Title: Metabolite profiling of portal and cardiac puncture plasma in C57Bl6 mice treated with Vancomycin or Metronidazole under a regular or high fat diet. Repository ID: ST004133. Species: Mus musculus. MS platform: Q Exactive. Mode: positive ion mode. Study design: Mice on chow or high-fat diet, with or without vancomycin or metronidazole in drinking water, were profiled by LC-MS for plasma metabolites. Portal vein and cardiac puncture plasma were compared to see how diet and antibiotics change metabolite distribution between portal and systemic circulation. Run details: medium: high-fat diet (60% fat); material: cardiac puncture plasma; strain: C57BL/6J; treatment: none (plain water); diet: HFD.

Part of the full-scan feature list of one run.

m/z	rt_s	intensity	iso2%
377.178	112	2.0e5	-
168.122	112	2.0e5	-
161.080	112	1.9e5	-
336.235	112	2.5e6	-
153.090	112	2.1e6	-
341.191	112	2.0e6	-
299.183	112	1.4e6	-
253.142	112	1.4e6	-
242.137	112	1.3e6	-
192.137	112	1.2e6	-
255.120	112	7.4e5	-
364.267	112	6.8e5	-
378.355	112	5.1e5	-
111.043	112	4.4e5	-
176.070	112	4.3e5	-
272.147	112	2.4e5	-
431.313	112	2.4e5	-
316.182	112	2.2e5	-
263.126	112	2.0e5	-
309.166	112	1.9e5	-
239.126	112	1.2e6	-
250.163	112	1.0e6	-
129.054	112	6.0e5	-
179.106	112	6.0e5	-
139.111	112	4.8e5	-
345.152	112	4.7e5	-
157.121	112	4.7e5	-
380.189	112	4.4e5	-
129.090	112	4.2e5	-
147.064	112	3.8e5	-
442.202	112	3.5e5	-
283.173	112	2.8e5	-
223.975	112	2.2e5	-
206.080	112	2.1e5	-
419.142	112	2.0e5	-
267.111	112	1.9e5	-
332.241	112	1.9e5	-
508.309	112	1.9e5	-
374.140	112	2.9e6	-
244.153	112	9.1e5	-
501.303	112	5.0e5	-
347.313	112	4.8e5	-
156.073	112	2.3e5	-
226.114	112	2.2e5	-
184.104	112	2.1e5	-
452.246	112	2.0e5	-
137.059	113	1.6e6	-
155.106	113	1.5e6	-
325.116	113	1.2e6	-
364.339	113	1.1e6	-
315.178	113	8.2e5	-
288.179	113	7.5e5	-
214.106	113	5.0e5	-
181.085	113	4.7e5	-
109.064	113	3.3e5	-
356.130	113	3.3e5	-
354.334	113	2.7e5	-
519.313	113	2.3e5	-
265.998	113	2.0e5	-
279.017	113	1.9e6	-
199.132	113	1.4e6	-
190.106	113	1.1e6	-
137.095	113	1.1e6	-
191.163	113	6.0e5	-
310.059	113	6.0e5	-
347.204	113	5.2e5	-
219.100	113	4.9e5	-
220.059	113	4.5e5	-
101.059	113	3.4e5	-
323.083	113	2.9e5	-
483.292	113	2.7e5	-
240.130	113	2.7e5	-
254.145	113	2.6e5	-
217.142	113	2.5e5	-
115.038	113	2.4e5	-
304.210	113	1.2e6	-
237.111	113	1.0e6	-
350.324	113	1.0e6	62
205.121	113	9.3e5	-
256.116	113	8.1e5	-
71.794	113	5.7e5	-
343.149	113	5.4e5	-
251.162	113	4.5e5	-
277.182	113	4.4e5	-
282.028	113	4.1e5	-
237.991	113	3.2e5	-
343.126	113	2.4e5	-
141.054	114	2.0e6	-
113.059	114	1.4e6	-
358.146	114	1.1e6	-
267.118	114	7.9e5	-
165.090	114	5.4e5	-
224.091	114	5.0e5	-
71.085	114	4.6e5	-
333.297	114	4.0e5	-
180.068	114	3.1e5	-
433.276	114	2.7e5	-
359.157	114	2.6e5	-
494.189	114	2.3e5	-
319.173	114	2.2e5	-
285.168	114	2.7e6	45
158.153	114	2.2e6	-
249.204	114	1.1e6	-
219.122	114	9.5e5	-
261.204	114	8.3e5	-
243.194	114	7.4e5	-
149.059	114	5.5e5	-
121.064	114	4.5e5	-
440.309	114	4.4e5	-
207.100	114	3.7e5	-
476.282	114	3.1e5	-
118.086	114	2.7e5	-
383.203	114	2.4e5	-
258.140	114	1.9e5	-
320.204	114	1.8e5	-
336.308	114	2.2e6	-
361.173	114	1.7e6	-
319.282	114	1.1e6	-
100.075	114	8.3e5	-
258.205	114	7.8e5	-
401.251	114	5.9e5	-
260.148	114	5.9e5	-
359.204	114	5.3e5	-
228.122	114	5.3e5	-
211.095	114	5.0e5	-
333.188	114	4.8e5	-
393.163	114	4.5e5	-
441.245	114	3.7e5	-
415.266	114	3.4e5	-
295.012	114	3.3e5	-
473.272	114	2.9e5	-
427.230	114	2.6e5	-
448.251	114	2.3e5	-
537.533	114	2.3e5	-
130.060	114	2.2e5	-
70.010	114	2.2e5	-
318.225	114	2.3e6	-
232.153	114	2.1e6	-
209.077	114	2.0e6	-
313.160	114	1.5e6	-
81.069	114	1.2e6	-
297.204	114	5.8e5	-
79.054	114	5.3e5	-
459.256	114	4.3e5	-
413.214	114	3.8e5	-
345.224	114	3.7e5	-
419.261	114	3.5e5	-
345.188	114	3.4e5	-
371.121	114	3.2e5	-
344.277	114	2.9e5	-
223.095	114	2.8e5	-
296.153	114	2.5e5	-
385.183	114	2.2e5	-
346.165	114	2.1e5	-
95.085	115	2.3e6	-
257.137	115	1.2e6	-
237.147	115	1.1e6	-
125.059	115	9.7e5	-
127.111	115	4.9e5	-
431.225	115	3.0e5	-
432.182	115	2.1e6	-
414.172	115	1.8e6	-
225.111	115	1.7e6	-
105.069	115	1.4e6	-
118.064	115	7.7e5	-
191.106	115	6.8e5	-
133.064	115	6.7e5	-
303.178	115	5.9e5	-
166.085	115	5.2e5	-
373.219	115	4.9e5	-
274.163	115	4.3e5	-
387.235	115	4.1e5	-
336.323	115	4.1e5	-
414.318	115	3.4e5	-
210.111	115	3.2e5	-
270.205	115	2.8e5	-
540.231	115	2.1e5	-
155.069	115	2.9e6	-
255.111	115	2.1e6	-
269.173	115	1.8e6	-
294.189	115	1.6e6	-
283.188	115	1.4e6	-
183.101	115	1.3e6	-
195.101	115	1.1e6	-
177.090	115	9.2e5	-
394.350	115	7.1e5	-
233.173	115	6.6e5	-
422.381	115	5.2e5	-
97.064	115	4.6e5	-
330.261	115	3.4e5	-
316.246	115	2.8e5	-
229.179	115	2.5e5	-
178.085	115	2.3e5	-
494.225	115	2.3e5	-
615.428	115	3.3e6	8
137.059	115	1.8e6	-
248.148	115	1.3e6	-
408.366	115	8.6e5	-
247.189	115	8.5e5	-
708.445	115	7.5e5	-
